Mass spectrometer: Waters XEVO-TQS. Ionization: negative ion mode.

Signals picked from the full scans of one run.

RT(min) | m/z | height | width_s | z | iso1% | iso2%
11.53 | 146.539 | 1.9e6 | 18 | - | - | -
11.57 | 150.445 | 3.4e6 | 213 | - | - | -
11.57 | 479.491 | 3.3e6 | 169 | - | - | -
11.57 | 268.882 | 3.0e6 | 113 | - | - | -
11.57 | 123.427 | 2.0e6 | 69 | - | - | -
11.57 | 252.941 | 1.9e6 | 24 | - | - | -
11.57 | 264.913 | 1.8e6 | 40 | - | - | -
11.57 | 267.154 | 1.8e6 | 24 | - | - | -
11.57 | 340.837 | 1.6e6 | 47 | - | - | -
11.57 | 421.304 | 1.5e6 | 16 | - | - | -
11.61 | 339.557 | 7.4e6 | 42 | - | - | -
11.61 | 339.685 | 5.3e6 | 45 | - | - | -
11.61 | 118.945 | 2.7e6 | 71 | - | - | -
11.61 | 179.511 | 2.5e6 | 69 | - | - | -
11.61 | 124.195 | 2.4e6 | 134 | - | - | -
11.61 | 146.731 | 2.3e6 | 42 | - | - | -
11.61 | 240.842 | 2.2e6 | 24 | - | - | -
11.61 | 313.374 | 2.1e6 | 29 | - | - | -
11.61 | 312.734 | 1.9e6 | 24 | - | - | -
11.61 | 452.286 | 1.8e6 | 18 | - | - | -
11.66 | 311.710 | 4.8e6 | 79 | - | - | -
11.66 | 326.498 | 4.3e6 | 87 | - | - | -
11.66 | 451.518 | 3.5e6 | 79 | - | - | -
11.66 | 327.074 | 3.3e6 | 84 | - | - | -
11.66 | 312.606 | 2.7e6 | 145 | - | - | -
11.66 | 119.073 | 2.6e6 | 161 | - | - | -
11.66 | 340.773 | 1.9e6 | 24 | - | - | -
11.70 | 297.498 | 4.0e6 | 140 | - | - | -
11.70 | 281.237 | 3.8e6 | 50 | - | - | -
11.70 | 226.822 | 2.8e6 | 13 | - | - | -
11.70 | 264.785 | 2.7e6 | 45 | - | - | -
11.70 | 326.818 | 2.7e6 | 40 | - | - | -
11.70 | 479.683 | 2.4e6 | 121 | - | - | -
11.74 | 310.493 | 6.7e6 | 63 | - | - | -
11.74 | 340.517 | 3.7e6 | 45 | - | - | -
11.74 | 451.582 | 2.9e6 | 235 | - | - | -
11.74 | 327.266 | 2.9e6 | 169 | - | - | -
11.74 | 281.109 | 2.6e6 | 221 | - | - | -
11.74 | 327.394 | 2.1e6 | 61 | - | - | -
11.74 | 253.069 | 2.1e6 | 21 | - | - | -
11.74 | 156.847 | 1.8e6 | 34 | - | - | -
11.79 | 479.043 | 4.1e6 | 90 | - | - | -
11.79 | 210.048 | 3.0e6 | 92 | - | - | -
11.79 | 266.833 | 2.4e6 | 87 | - | - | -
11.79 | 269.138 | 2.3e6 | 69 | - | - | -
11.79 | 210.176 | 2.3e6 | 21 | - | - | -
11.79 | 209.536 | 2.0e6 | 24 | - | - | -
11.79 | 147.115 | 1.9e6 | 24 | - | - | -
11.88 | 325.665 | 5.6e6 | 132 | - | - | -
11.88 | 479.299 | 4.4e6 | 95 | - | - | -
11.88 | 241.226 | 3.5e6 | 37 | - | - | -
11.88 | 327.202 | 3.5e6 | 190 | - | - | -
11.88 | 62.283 | 3.3e6 | 69 | - | - | -
11.88 | 297.626 | 3.2e6 | 82 | - | - | -
11.88 | 227.270 | 3.1e6 | 40 | - | - | -
11.88 | 421.240 | 2.5e6 | 47 | - | - | -
11.88 | 297.690 | 1.7e6 | 32 | - | - | -
11.92 | 326.690 | 2.5e6 | 97 | - | - | -
11.92 | 298.010 | 2.3e6 | 26 | - | - | -
11.92 | 158.575 | 2.2e6 | 37 | - | - | -
11.96 | 269.074 | 3.0e6 | 45 | - | - | -
11.96 | 281.430 | 2.3e6 | 32 | - | - | -
11.96 | 285.143 | 2.0e6 | 18 | - | - | -
11.96 | 284.886 | 1.8e6 | 16 | - | - | -
12.01 | 281.173 | 2.7e6 | 97 | - | - | -
12.01 | 241.162 | 2.0e6 | 45 | - | - | -
12.05 | 311.902 | 5.9e6 | 29 | - | - | -
12.05 | 209.664 | 3.5e6 | 40 | - | - | -
12.05 | 422.136 | 2.9e6 | 32 | - | - | -
12.05 | 180.215 | 2.6e6 | 40 | - | - | -
12.05 | 285.079 | 2.5e6 | 55 | - | - | -
12.05 | 180.151 | 2.0e6 | 16 | - | - | -
12.05 | 172.852 | 1.8e6 | 26 | - | - | -
12.05 | 203.838 | 1.4e6 | 13 | - | - | -
12.10 | 313.246 | 3.2e6 | 50 | - | - | -
12.10 | 241.034 | 2.4e6 | 126 | - | - | -
12.10 | 422.456 | 2.1e6 | 13 | - | - | -
12.10 | 179.639 | 2.0e6 | 29 | - | - | -
12.10 | 367.083 | 1.6e6 | 24 | - | - | -
12.14 | 479.427 | 4.1e6 | 105 | - | - | -
12.14 | 147.051 | 3.4e6 | 79 | - | - | -
12.14 | 179.703 | 3.3e6 | 61 | - | - | -
12.14 | 269.394 | 2.8e6 | 58 | - | - | -
12.14 | 223.557 | 2.6e6 | 32 | - | - | -
12.14 | 226.886 | 2.4e6 | 34 | - | - | -
12.18 | 252.749 | 2.2e6 | 11 | - | - | -
12.18 | 298.202 | 2.1e6 | 26 | - | - | -
12.23 | 179.895 | 3.4e6 | 264 | - | - | -
12.23 | 313.118 | 2.9e6 | 129 | - | - | -
12.27 | 284.694 | 2.6e6 | 87 | - | - | -
12.27 | 269.202 | 2.4e6 | 58 | - | - | -
12.27 | 210.112 | 2.3e6 | 21 | - | - | -
12.27 | 312.734 | 2.3e6 | 16 | - | - | -
12.27 | 172.660 | 1.6e6 | 21 | - | - | -
12.32 | 311.838 | 5.0e6 | 95 | - | - | -
12.32 | 326.690 | 3.5e6 | 40 | - | - | -
12.32 | 421.111 | 2.2e6 | 32 | - | - | -
12.32 | 326.946 | 2.1e6 | 40 | - | - | -
12.32 | 227.142 | 1.8e6 | 24 | - | - | -
12.32 | 340.901 | 1.8e6 | 11 | - | - | -
12.36 | 479.235 | 5.0e6 | 116 | - | - | -
12.36 | 313.182 | 3.8e6 | 53 | - | - | -
12.36 | 61.451 | 3.2e6 | 100 | - | - | -
12.36 | 227.206 | 2.9e6 | 40 | - | - | -
12.36 | 253.069 | 2.3e6 | 24 | - | - | -
12.36 | 156.719 | 2.0e6 | 21 | - | - | -
12.36 | 451.838 | 2.0e6 | 42 | - | - | -
12.36 | 223.877 | 1.8e6 | 24 | - | - | -
12.40 | 256.590 | 3.7e6 | 163 | - | - | -
12.40 | 151.405 | 3.7e6 | 124 | - | - | -
12.40 | 327.138 | 3.7e6 | 105 | - | - | -
12.40 | 327.330 | 3.2e6 | 182 | - | - | -
12.40 | 341.093 | 2.7e6 | 134 | - | - | -
12.40 | 326.882 | 2.4e6 | 184 | - | - | -
12.40 | 576.148 | 1.7e6 | 40 | - | - | -
12.40 | 341.349 | 1.7e6 | 11 | - | - | -
12.40 | 223.685 | 1.6e6 | 21 | - | - | -
12.45 | 95.128 | 3.2e6 | 26 | - | - | -
12.45 | 266.833 | 2.8e6 | 16 | - | - | -
12.45 | 420.983 | 2.5e6 | 16 | - | - | -
12.45 | 340.773 | 2.1e6 | 29 | - | - | -
12.45 | 268.754 | 2.0e6 | 58 | - | - | -
12.45 | 224.005 | 1.8e6 | 16 | - | - | -
12.49 | 297.754 | 2.3e6 | 29 | - | - | -
12.49 | 256.655 | 2.1e6 | 18 | - | - | -
12.49 | 281.430 | 1.9e6 | 18 | - | - | -
12.54 | 146.667 | 2.7e6 | 129 | - | - | -
12.54 | 298.010 | 2.5e6 | 29 | - | - | -
12.54 | 338.468 | 1.7e6 | 16 | - | - | -
12.58 | 180.087 | 2.8e6 | 76 | - | - | -
12.58 | 146.539 | 2.0e6 | 24 | - | - | -
12.58 | 227.398 | 1.8e6 | 26 | - | - | -
12.58 | 341.285 | 1.4e6 | 24 | - | - | -
12.62 | 296.538 | 4.3e6 | 32 | - | - | -
12.62 | 146.603 | 2.6e6 | 61 | - | - | -
12.62 | 268.882 | 2.2e6 | 21 | - | - | -
12.67 | 61.771 | 6.9e6 | 53 | - | - | -
12.67 | 179.575 | 2.0e6 | 21 | - | - | -
12.67 | 280.725 | 1.7e6 | 18 | - | - | -
12.71 | 479.683 | 2.1e6 | 21 | - | - | -
12.71 | 285.271 | 1.7e6 | 18 | - | - | -
12.71 | 156.655 | 1.5e6 | 21 | - | - | -
12.71 | 298.394 | 1.5e6 | 13 | - | - | -
12.75 | 240.906 | 3.1e6 | 34 | - | - | -
12.75 | 179.767 | 2.8e6 | 53 | - | - | -
12.75 | 281.301 | 2.2e6 | 29 | - | - | -
12.75 | 298.906 | 2.1e6 | 55 | - | - | -
12.75 | 141.353 | 2.0e6 | 40 | - | - | -
12.75 | 203.582 | 1.4e6 | 16 | - | - | -
12.80 | 180.151 | 2.5e6 | 29 | - | - | -
12.80 | 156.975 | 2.5e6 | 74 | - | - | -
12.80 | 341.221 | 2.3e6 | 32 | - | - | -
12.80 | 421.176 | 2.1e6 | 55 | - | - | -
12.80 | 227.142 | 1.6e6 | 16 | - | - | -
12.84 | 326.049 | 7.7e6 | 32 | - | - | -
12.84 | 269.202 | 1.6e6 | 16 | - | - | -
12.89 | 420.791 | 2.0e6 | 24 | - | - | -
12.93 | 340.581 | 3.0e6 | 21 | - | - | -
12.93 | 146.859 | 2.7e6 | 92 | - | - | -
12.97 | 256.655 | 2.6e6 | 40 | - | - | -
12.97 | 313.310 | 2.5e6 | 45 | - | - | -
12.97 | 632.540 | 2.1e6 | 13 | - | - | -
12.97 | 256.718 | 1.7e6 | 18 | - | - | -
13.02 | 179.831 | 3.3e6 | 100 | - | - | -
13.02 | 281.430 | 3.2e6 | 18 | - | - | -
13.02 | 280.917 | 2.4e6 | 108 | - | - | -
13.06 | 451.710 | 2.5e6 | 16 | - | - | -
13.06 | 157.039 | 2.3e6 | 18 | - | - | -
13.06 | 297.562 | 2.3e6 | 61 | - | - | -
13.06 | 336.932 | 2.1e6 | 42 | - | - | -
13.06 | 298.650 | 2.0e6 | 24 | - | - | -
13.06 | 118.817 | 1.9e6 | 32 | - | - | -
13.11 | 269.074 | 2.7e6 | 76 | - | - | -
13.11 | 299.162 | 2.5e6 | 45 | - | - | -
13.11 | 200.445 | 2.4e6 | 24 | - | - | -
13.11 | 227.078 | 1.8e6 | 58 | - | - | -
13.15 | 326.818 | 3.4e6 | 100 | - | - | -
13.15 | 174.965 | 2.7e6 | 16 | - | - | -
13.15 | 364.907 | 2.1e6 | 32 | - | - | -
13.15 | 326.946 | 1.4e6 | 16 | - | - | -
13.19 | 94.872 | 3.2e6 | 34 | - | - | -
13.19 | 180.215 | 2.6e6 | 113 | - | - | -
13.19 | 267.025 | 2.4e6 | 53 | - | - | -
13.19 | 212.481 | 1.6e6 | 21 | - | - | -
13.24 | 223.813 | 2.8e6 | 26 | - | - | -
13.24 | 156.719 | 2.7e6 | 24 | - | - | -
13.24 | 160.944 | 2.3e6 | 66 | - | - | -
13.24 | 174.645 | 1.7e6 | 29 | - | - | -
13.28 | 365.099 | 2.5e6 | 16 | - | - | -
13.28 | 269.010 | 2.4e6 | 18 | - | - | -
13.28 | 269.202 | 2.2e6 | 29 | - | - | -
13.28 | 134.887 | 2.1e6 | 24 | - | - | -
13.28 | 336.996 | 1.9e6 | 24 | - | - | -
13.28 | 126.244 | 1.7e6 | 13 | - | - | -
13.33 | 214.594 | 2.7e6 | 21 | - | - | -
13.33 | 212.801 | 2.6e6 | 55 | - | - | -
13.33 | 284.694 | 2.4e6 | 37 | - | - | -
13.33 | 299.034 | 2.2e6 | 32 | - | - | -
13.33 | 217.923 | 2.0e6 | 24 | - | - | -
13.33 | 252.941 | 1.9e6 | 53 | - | - | -
